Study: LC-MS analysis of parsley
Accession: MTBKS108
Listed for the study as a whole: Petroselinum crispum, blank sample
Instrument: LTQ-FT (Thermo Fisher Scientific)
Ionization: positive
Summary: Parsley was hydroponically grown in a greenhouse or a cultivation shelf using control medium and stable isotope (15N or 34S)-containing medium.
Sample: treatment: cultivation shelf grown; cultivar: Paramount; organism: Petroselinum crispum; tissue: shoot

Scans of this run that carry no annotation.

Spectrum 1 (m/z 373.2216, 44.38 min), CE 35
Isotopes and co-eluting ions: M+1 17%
109.1180 2
119.0650 13
132.9624 2
135.0027 16
163.0771 2
167.0110 2
175.1515 15
182.9777 3
187.0591 2
192.8942 37
202.8923 2
209.0874 2
211.1026 100
227.1040 2
235.0991 2
239.0457 2
249.2958 2
253.2444 3
271.2935 3
287.2156 2
305.2420 2
308.9381 4
311.3677 5
313.1743 8
317.0567 3
332.2472 4
341.2349 4
355.3181 13

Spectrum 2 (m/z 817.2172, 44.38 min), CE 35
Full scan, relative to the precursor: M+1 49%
287.1759 100
317.2732 9
352.8354 10
355.3253 9
369.0756 77
373.3569 9
413.4111 8
431.2658 16
449.1763 59
521.3282 17
522.2698 17
597.4621 10
637.0111 14
637.6317 8
640.5776 8
648.0640 10
654.1857 32
655.1198 18
685.0691 9
687.2027 8
730.0479 15
735.9841 10
755.4133 9
773.4546 8
785.5460 30
798.5728 38
799.3294 37
801.1996 13

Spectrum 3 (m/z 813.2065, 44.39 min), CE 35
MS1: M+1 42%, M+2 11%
271.0978 65
313.2670 1
403.2407 3
433.1962 5
475.1445 4
501.2731 1
519.1578 100
565.2047 2
589.3707 1
607.2536 2
627.2710 1
645.1743 1
651.1949 94
663.1626 5
681.1245 2
727.1920 2
768.3188 1
777.2538 2
795.0861 10

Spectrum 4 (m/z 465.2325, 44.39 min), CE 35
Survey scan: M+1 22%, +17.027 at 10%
201.1901 6
229.1193 6
231.1571 7
250.1169 10
259.1751 32
268.0974 10
271.1092 7
284.9409 7
303.1619 44
304.1792 100
309.2439 10
333.0460 6
334.2054 6
337.0179 6
340.2004 6
345.2508 7
370.0691 7
400.4132 11
411.0281 6
420.8129 15
429.3063 7
430.1892 8
437.1839 9
438.3089 11
447.3097 37
448.3395 73
457.8072 7
459.8352 6

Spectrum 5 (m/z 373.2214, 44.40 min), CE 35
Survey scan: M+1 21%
119.0609 5
130.9817 1
133.0455 6
135.0995 17
139.9917 2
175.1552 20
193.1384 36
209.0146 2
211.2061 100
239.2539 2
257.2127 2
281.3373 1
293.3078 1
301.1999 2
307.1028 1
313.1881 5
314.6821 3
316.6679 2
327.2624 5
328.2745 1
332.0533 1
337.3794 2
341.2050 1
343.3728 1
353.9568 1
355.2732 9
356.2892 2

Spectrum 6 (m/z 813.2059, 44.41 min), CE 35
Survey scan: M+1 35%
271.1713 61
313.2627 2
403.1957 4
433.2097 6
475.2064 3
501.2750 1
519.1639 100
565.2422 4
645.0991 1
651.1371 86
663.1600 2
681.2110 2
727.1153 2
794.3456 1
795.1851 4

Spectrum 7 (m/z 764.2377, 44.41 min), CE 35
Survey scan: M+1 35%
288.1506 1
301.1914 1
420.2595 6
549.3182 2
588.1822 2
595.1828 3
632.1034 1
681.1642 59
720.2117 100
732.3047 3
745.4539 1
746.3817 6

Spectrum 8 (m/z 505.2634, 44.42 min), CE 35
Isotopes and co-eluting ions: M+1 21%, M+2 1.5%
193.2298 11
229.2177 10
251.0584 12
259.2919 9
285.1030 11
289.0701 7
327.1872 17
337.3877 6
375.1544 11
377.7368 29
378.4395 17
380.1335 7
389.0854 6
414.4032 9
425.6742 15
446.6972 14
453.3924 20
457.3062 12
462.3185 12
463.4064 40
470.4145 32
475.5673 9
477.0464 10
480.4336 6
489.3267 100
490.1927 14
497.7251 9
498.4228 6

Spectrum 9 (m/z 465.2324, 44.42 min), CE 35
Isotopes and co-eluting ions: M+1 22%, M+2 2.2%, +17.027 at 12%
200.2167 7
249.1896 9
250.0919 9
259.2244 34
278.0056 7
281.1886 7
284.0529 6
286.0373 7
302.1210 13
303.1402 58
304.2473 92
322.1906 7
327.2772 8
361.7238 8
381.2874 7
400.3239 6
406.4356 9
411.7310 7
419.1854 12
421.3054 35
423.4196 6
426.6890 7
427.3999 7
430.4657 8
437.3289 6
438.3788 6
448.1994 100
449.9276 10

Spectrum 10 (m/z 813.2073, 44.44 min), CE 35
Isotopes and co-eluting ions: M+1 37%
271.0822 60
403.2606 4
433.1686 7
475.2923 4
519.1539 100
565.1906 5
651.1501 86
663.2425 1
727.3235 1
795.2995 2

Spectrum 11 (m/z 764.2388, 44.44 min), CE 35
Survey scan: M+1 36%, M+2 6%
288.2857 2
301.1226 3
420.3272 4
549.2424 3
588.3693 2
595.2219 2
681.1838 61
720.2296 100
745.8566 3
746.4987 4

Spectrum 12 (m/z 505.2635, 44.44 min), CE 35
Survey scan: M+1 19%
245.1901 7
268.9470 9
285.2813 8
315.1910 8
323.3049 11
330.9449 10
345.0957 21
355.2816 6
375.2151 18
376.8695 23
378.1524 19
380.2029 8
386.3746 11
393.3788 12
395.1541 7
402.3414 8
417.3556 8
418.8841 16
446.3904 7
447.3866 9
462.4936 10
463.3558 33
464.3168 17
475.2632 6
479.3622 8
489.2114 100
496.0047 11
498.2097 13

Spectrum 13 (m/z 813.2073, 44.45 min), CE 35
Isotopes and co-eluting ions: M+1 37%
271.0812 58
272.1401 12
313.1368 1
403.1639 3
404.2523 1
433.1075 5
434.0957 2
475.1161 2
476.2728 1
519.1998 100
520.2286 27
565.1254 4
566.3237 1
651.1021 80
652.1467 30
727.1628 2
795.2964 3
796.3804 1

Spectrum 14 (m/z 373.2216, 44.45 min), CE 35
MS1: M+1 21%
110.1389 1
119.0818 11
120.0784 11
132.9917 3
136.1035 12
175.1049 13
176.0386 16
193.0774 19
194.1569 29
211.0713 58
212.0821 100
285.9971 4
301.7555 1
303.0758 2
311.2719 2
313.1555 1
314.1424 1
327.8123 1
333.0117 2
338.2082 2
338.8927 2
346.3502 2
355.2872 2
356.2439 9
365.3858 2

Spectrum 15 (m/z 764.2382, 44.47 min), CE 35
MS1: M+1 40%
288.2283 1
301.1545 2
420.2765 4
549.2661 2
588.4262 1
595.1243 2
681.1913 54
720.2720 100
746.2922 6

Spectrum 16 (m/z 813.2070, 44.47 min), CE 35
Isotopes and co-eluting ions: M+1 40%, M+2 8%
271.0865 58
272.1942 4
313.1613 1
403.1638 3
433.2403 7
475.2216 2
501.1844 2
519.1858 100
520.1590 12
565.1647 4
607.1519 1
651.1491 83
652.2305 11
727.1714 2
795.2291 2

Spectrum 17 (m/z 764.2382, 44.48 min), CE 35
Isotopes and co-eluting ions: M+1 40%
301.1624 1
420.2530 4
421.2199 3
549.3152 2
550.0869 1
589.2177 1
595.8874 3
632.3020 1
681.1395 28
682.1977 55
720.4232 39
721.3969 100
746.3680 3
747.3738 6

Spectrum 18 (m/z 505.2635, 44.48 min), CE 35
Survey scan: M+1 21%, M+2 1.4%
252.1527 9
258.1923 9
291.3212 10
306.1633 10
330.2541 8
331.0778 12
345.0519 16
353.9327 11
367.3910 13
374.9740 25
403.0527 16
404.3097 7
405.4325 12
411.8893 11
418.4622 9
427.1380 18
431.9884 9
445.1428 18
446.5066 22
447.2952 13
463.4184 51
471.2774 22
473.2404 11
475.3749 10
477.4715 9
489.1086 100
490.3088 38
497.9379 16

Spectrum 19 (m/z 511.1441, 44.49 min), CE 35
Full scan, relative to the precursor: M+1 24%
190.9108 3
245.0885 100
263.1288 41
335.1024 4
424.4048 1
493.0934 83

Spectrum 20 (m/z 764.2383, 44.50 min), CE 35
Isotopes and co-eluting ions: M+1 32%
288.1481 2
300.9935 2
302.2668 1
402.1592 1
420.2577 4
421.2621 2
549.1761 2
550.1028 1
588.2416 1
589.3433 1
595.0966 2
596.1984 2
681.1946 43
682.1943 50
720.2813 67
721.2787 100
746.2822 5
747.2263 6

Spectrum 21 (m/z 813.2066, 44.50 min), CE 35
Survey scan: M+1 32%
271.0941 52
272.1625 3
313.2292 2
403.1473 3
433.1859 6
475.1628 3
519.1744 100
520.1970 11
565.2226 3
651.1337 80
652.2215 12
681.2431 1
727.0770 2
795.3476 2

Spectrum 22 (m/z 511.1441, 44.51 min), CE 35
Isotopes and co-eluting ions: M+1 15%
190.9892 2
203.0506 1
245.0337 100
263.1145 38
335.1931 2
475.2695 1
493.2011 76

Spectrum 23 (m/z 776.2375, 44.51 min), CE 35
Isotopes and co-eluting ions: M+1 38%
240.1443 5
258.1436 11
270.2168 4
271.1948 7
288.1724 2
300.2443 1
420.3339 1
426.3323 2
444.3232 3
457.3016 1
462.3388 25
470.1750 1
475.2911 1
488.2883 5
506.3696 21
519.2205 1
528.3358 2
558.3749 4
690.4162 30
732.2737 100
757.3893 2
758.4154 6

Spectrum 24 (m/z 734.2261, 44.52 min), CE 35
332.2028 5
333.3022 6
377.4232 6
395.2719 18
396.4127 100
403.3696 4
420.3182 3
434.3038 6
435.3107 8
464.3850 5
529.3600 4
557.3808 7
558.3664 18
559.5175 26
572.2270 6
587.8831 4
602.2169 27
603.2994 16
650.8290 4
651.4915 28
652.3179 11
687.3281 6
690.2229 63
691.3623 45
702.3674 7
703.1762 5
716.4689 6
717.3263 18

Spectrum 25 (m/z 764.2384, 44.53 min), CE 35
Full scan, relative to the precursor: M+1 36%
301.1359 3
302.1440 1
420.2411 5
421.2593 3
549.2058 1
550.1564 2
589.2873 2
596.3245 2
680.4708 3
681.2083 32
682.2159 53
720.2764 39
721.2857 100
746.3266 3
747.2786 5

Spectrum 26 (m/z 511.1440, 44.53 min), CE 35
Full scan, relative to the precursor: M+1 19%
191.0697 2
203.0601 2
231.0142 1
245.0858 100
263.0786 38
335.1746 2
493.1479 72

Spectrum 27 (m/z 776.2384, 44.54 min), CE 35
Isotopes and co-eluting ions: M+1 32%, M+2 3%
240.2048 6
258.0566 12
270.2163 3
271.1090 7
288.2141 2
348.1962 1
420.3083 2
426.2573 2
444.2694 5
452.3228 1
462.2594 28
470.1686 1
488.2737 6
506.3149 23
558.3226 2
690.3684 28
732.3170 100
757.5776 4
758.5029 6

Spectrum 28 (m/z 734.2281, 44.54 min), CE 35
302.2675 8
332.2144 13
395.4312 42
396.4698 64
397.4092 5
403.2686 7
419.1749 5
420.4365 9
434.4122 29
435.4744 8
528.5959 5
554.4092 7
557.2797 19
558.3387 54
559.3781 24
572.5432 8
587.5793 5
602.1815 37
603.2722 25
615.5829 6
644.6166 8
651.2350 40
652.2039 23
690.2504 100
691.3921 67
703.3147 11
716.4556 11
717.4277 9

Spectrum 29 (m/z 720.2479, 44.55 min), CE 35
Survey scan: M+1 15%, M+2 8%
216.0425 1
252.1116 2
258.1608 2
270.2456 20
286.0946 2
288.2136 36
301.1610 22
330.2470 1
339.0631 1
343.1646 1
384.2949 3
402.2785 5
409.2409 2
420.2347 100
469.1045 1
487.4548 2
505.1387 3
521.1818 1
543.3219 5
544.2769 2
570.4219 8
588.2495 64
599.5565 1
623.2685 1
630.1251 2
636.8911 1
701.5458 2
702.3598 5

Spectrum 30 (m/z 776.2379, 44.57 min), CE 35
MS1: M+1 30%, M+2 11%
240.1702 5
252.1740 1
258.1747 10
270.2071 3
271.0990 9
408.2736 1
420.2732 1
426.3484 2
444.2202 2
452.3046 1
462.2855 26
470.3252 1
488.3488 7
506.3127 23
519.1757 1
558.3101 2
600.4033 2
690.4241 24
732.3711 100
757.2343 3
758.3123 7

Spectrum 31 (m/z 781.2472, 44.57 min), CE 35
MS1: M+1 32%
255.2130 60
261.1703 13
271.0890 36
298.0262 13
374.7355 15
388.4603 13
443.4240 34
468.4291 15
587.5045 21
589.5136 28
600.3390 29
604.6896 26
605.4966 62
607.2498 18
617.6345 24
618.5929 15
619.5106 13
633.4550 43
640.4693 15
671.2984 14
719.2487 29
735.2774 15
736.5373 36
737.5746 78
748.4023 13
749.2619 23
762.2523 74
763.2451 100

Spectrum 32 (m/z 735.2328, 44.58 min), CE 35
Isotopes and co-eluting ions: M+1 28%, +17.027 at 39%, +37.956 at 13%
282.3393 7
284.1613 6
302.2198 13
331.8373 13
395.3614 68
396.4312 100
434.3716 8
435.3366 8
464.1343 8
506.2629 8
544.8946 7
557.5582 17
558.4221 34
559.4549 27
602.4342 19
603.3239 24
651.1469 27
652.3713 48
679.2375 7
690.2537 56
691.2763 85
698.7181 8
702.4636 10
703.3760 9
716.4424 19
717.3461 23
723.7075 13
725.8791 6

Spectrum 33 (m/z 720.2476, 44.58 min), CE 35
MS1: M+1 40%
246.2273 1
252.1399 2
270.1497 21
286.1526 3
288.2579 33
301.0840 23
330.2531 3
379.0710 1
384.3050 4
402.3364 5
409.1918 2
420.3693 100
433.1238 3
504.7751 1
505.4247 1
542.2676 1
543.3330 8
544.4647 2
570.2738 11
588.2350 71
629.8797 2
630.4845 1
666.5414 1
701.3885 2
702.3903 7

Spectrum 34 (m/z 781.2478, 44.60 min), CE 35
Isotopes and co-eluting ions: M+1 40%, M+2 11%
255.2189 25
261.1685 55
402.0549 22
425.2498 19
502.9977 18
510.8829 26
589.5919 35
605.5210 63
631.3221 20
635.3472 15
639.1135 29
646.3571 18
649.4521 15
664.2342 22
674.9594 15
700.2936 20
703.9173 19
735.5362 20
737.2420 58
744.6793 20
745.5845 29
748.4085 100
749.2610 39
753.2583 17
762.4147 95
763.4887 87
764.2770 30
766.1696 73

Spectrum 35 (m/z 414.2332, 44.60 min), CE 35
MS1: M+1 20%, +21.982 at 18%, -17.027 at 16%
132.8860 9
144.9440 3
150.0412 3
151.1027 3
162.9589 5
207.1511 34
234.2504 7
234.9698 7
240.8934 4
257.9239 4
258.8223 38
264.8017 35
276.9877 5
282.0367 5
294.9705 100
327.2066 3
328.1120 2
367.0147 3
368.0200 2
369.3108 12
370.2740 3
377.0989 2
378.2411 3
395.2823 10
396.2162 50
396.8667 28
404.1939 3
405.1466 3

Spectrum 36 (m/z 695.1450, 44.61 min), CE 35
229.1671 1
247.2229 1
271.1247 100
313.2682 2
393.0664 1
428.8265 2
433.1470 3
461.0631 1
475.1996 3
479.0060 1
489.1746 1
501.2590 2
519.2152 20
609.3214 18
644.3359 3
645.2961 1
651.2338 4
658.2730 2
662.3494 4
663.3760 2
676.3318 10
677.3721 10

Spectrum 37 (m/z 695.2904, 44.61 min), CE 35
229.2174 1
271.0486 100
313.1744 2
429.1744 1
433.1274 3
474.9725 2
501.2096 2
519.1087 21
520.1477 1
538.1838 2
609.2491 22
644.3762 2
645.4110 4
651.3417 4
659.3482 2
662.2696 1
663.4092 3
676.1609 5
677.2584 18

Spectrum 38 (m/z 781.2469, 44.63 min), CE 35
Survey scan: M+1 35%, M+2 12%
255.2344 55
261.2331 57
393.3717 21
419.4048 23
450.4776 21
454.9913 20
459.3565 34
503.1656 20
517.6671 61
539.2397 50
563.9106 27
585.5632 21
589.3688 100
605.5225 37
618.3669 20
619.1771 48
627.3332 29
639.5317 32
715.0298 22
728.7892 29
733.2830 20
735.2721 27
736.5583 42
737.3539 87
748.5027 32
762.4827 74
763.2845 60
768.9403 48

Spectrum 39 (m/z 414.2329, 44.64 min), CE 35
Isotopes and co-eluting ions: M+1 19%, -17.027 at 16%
132.9857 9
144.9975 4
150.0853 2
162.9716 8
193.0850 2
207.1964 24
222.9830 2
234.2774 6
234.9218 10
241.0006 8
251.1310 3
256.8958 2
258.0682 8
258.9150 40
264.7743 36
281.9800 5
295.0944 100
324.1283 2
327.3376 5
328.3197 3
369.1897 7
370.4505 2
371.3175 2
373.3592 3
378.3056 3
386.4453 2
395.4275 22
404.4019 2

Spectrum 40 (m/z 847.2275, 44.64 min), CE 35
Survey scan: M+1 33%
317.1087 97
351.2410 8
359.1752 17
369.1690 55
425.4523 9
443.1093 8
450.5098 8
460.9920 8
479.1355 100
481.2587 5
582.2988 8
599.5270 6
649.1119 9
657.6193 7
667.2112 6
671.5219 7
685.1468 27
732.7652 12
761.3291 7
771.0043 10
802.5670 10
807.9052 6
814.2302 6
814.9096 12
825.5093 13
828.4921 17
829.3624 11
830.0589 10

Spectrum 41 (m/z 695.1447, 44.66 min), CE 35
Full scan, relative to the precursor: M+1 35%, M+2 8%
225.0948 1
229.1313 1
271.0665 100
313.2292 2
393.0435 1
429.2531 1
433.2258 3
475.2836 3
479.0540 1
483.2478 1
501.2982 2
519.2130 23
609.2562 20
645.4264 1
651.2730 2
676.4482 4
677.3666 9

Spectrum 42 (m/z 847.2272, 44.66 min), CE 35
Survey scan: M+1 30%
299.0832 6
317.2423 98
351.1398 19
359.1354 14
367.3049 9
369.0927 64
420.0522 8
479.1049 100
522.9929 7
528.9052 8
539.4081 6
578.2963 8
606.4293 9
661.7669 8
684.6967 23
685.3842 20
686.7208 16
705.3345 6
733.3441 14
777.9793 8
780.9593 15
793.0556 10
802.4996 15
803.3832 14
811.0846 6
818.2631 9
828.3613 30
829.3620 27

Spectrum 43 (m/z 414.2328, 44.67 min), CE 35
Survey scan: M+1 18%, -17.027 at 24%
127.0869 2
133.0325 4
144.9528 3
162.8863 5
207.0265 20
234.2900 2
234.9284 11
241.0131 3
257.7659 5
258.8446 39
264.1737 4
264.8678 28
282.1035 3
294.9565 100
328.1577 5
339.7055 2
347.7858 3
351.3605 2
355.4171 2
369.2612 8
370.3494 2
378.1601 4
384.4743 1
395.7854 26
396.6813 54
398.8716 2
404.4168 4
405.2646 2

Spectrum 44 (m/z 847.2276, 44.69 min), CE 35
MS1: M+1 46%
258.8753 6
317.1838 85
351.2302 20
358.9792 20
369.0466 60
420.3257 6
443.2187 11
449.5029 6
461.1705 7
479.1291 100
521.2332 8
523.2469 6
539.4135 9
546.2514 6
581.7108 11
641.3013 6
665.2340 6
667.1973 7
670.3043 6
671.7057 6
683.3208 6
684.6752 26
685.4280 27
714.2065 6
803.4034 31
828.0388 10
828.7769 12
829.5756 12

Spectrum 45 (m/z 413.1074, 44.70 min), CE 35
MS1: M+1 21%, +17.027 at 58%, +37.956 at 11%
189.0287 8
231.0779 18
232.2398 5
233.0845 6
248.9255 22
250.1744 8
251.1505 7
273.2206 7
289.0081 10
290.7329 6
307.0726 5
308.2956 5
326.0995 6
327.2104 27
332.1229 5
340.2768 5
346.1790 6
346.8806 6
348.8999 12
353.3179 6
366.3661 8
367.0760 26
369.2019 35
376.3503 6
377.2682 27
394.3617 68
395.2591 100
404.3524 5

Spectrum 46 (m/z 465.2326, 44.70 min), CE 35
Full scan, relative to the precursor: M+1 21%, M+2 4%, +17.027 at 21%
153.1494 11
239.2945 8
249.0431 10
285.1827 15
289.1791 7
292.2266 7
300.1672 7
301.0651 11
303.1472 72
315.2629 8
329.2271 7
333.1867 16
369.2142 7
379.0249 13
383.0537 10
398.8611 10
411.4472 7
419.2510 32
420.2392 12
421.0815 10
429.2370 15
435.4930 7
437.1454 12
445.6731 7
446.4305 55
447.2549 100
448.3955 18
453.9223 7

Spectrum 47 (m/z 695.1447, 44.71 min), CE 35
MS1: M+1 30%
225.1549 1
229.2048 1
271.0883 100
272.1490 14
313.1110 2
433.1590 2
475.2321 2
501.2253 2
519.1651 19
520.2732 5
609.1774 21
610.1620 5
651.2079 4
652.2031 1
677.2114 9
678.2519 2

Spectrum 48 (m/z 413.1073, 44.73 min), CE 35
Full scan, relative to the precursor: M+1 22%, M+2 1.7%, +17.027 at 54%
165.0297 4
189.1693 4
201.2497 5
213.2299 4
230.9511 20
248.8426 21
250.0759 8
251.1676 5
271.0862 3
273.3024 4
301.2846 4
309.3391 3
326.3177 3
327.2486 8
349.0822 5
351.2155 3
353.2227 5
365.4331 3
366.9452 11
369.2652 14
376.3030 4
377.0733 12
380.9754 6
394.3041 30
395.0582 100
395.9294 3
398.3509 4
404.2482 5

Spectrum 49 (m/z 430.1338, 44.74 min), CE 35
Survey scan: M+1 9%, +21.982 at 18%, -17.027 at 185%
126.9010 5
144.9586 4
171.0603 1
189.0714 6
213.0397 2
230.8397 48
247.1588 1
248.8209 66
253.2541 2
255.0018 1
272.9283 6
289.0440 1
291.0177 2
338.1918 2
359.1104 3
376.2930 2
376.9201 42
385.0009 3
393.9079 3
395.0238 69
411.3730 8
412.6862 100

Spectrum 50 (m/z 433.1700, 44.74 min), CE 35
139.0446 2
157.0725 1
167.0036 1
173.0346 1
184.9952 2
271.0676 100
276.8588 1
329.0264 1
373.1353 2
397.2002 1
415.1987 3

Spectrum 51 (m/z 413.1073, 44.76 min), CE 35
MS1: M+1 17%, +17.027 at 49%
126.9993 4
165.1528 2
189.0184 7
215.2324 2
230.9862 22
233.0815 2
249.0558 21
250.2594 2
251.0587 3
287.9564 3
289.1783 6
290.3096 2
301.2086 2
313.2634 2
321.1035 2
326.2353 2
327.1749 4
351.1800 2
353.2286 2
359.0946 4
364.9034 4
367.0424 9
369.1027 12
377.1158 8
382.3922 2
394.4622 52
395.1661 100
403.4920 3
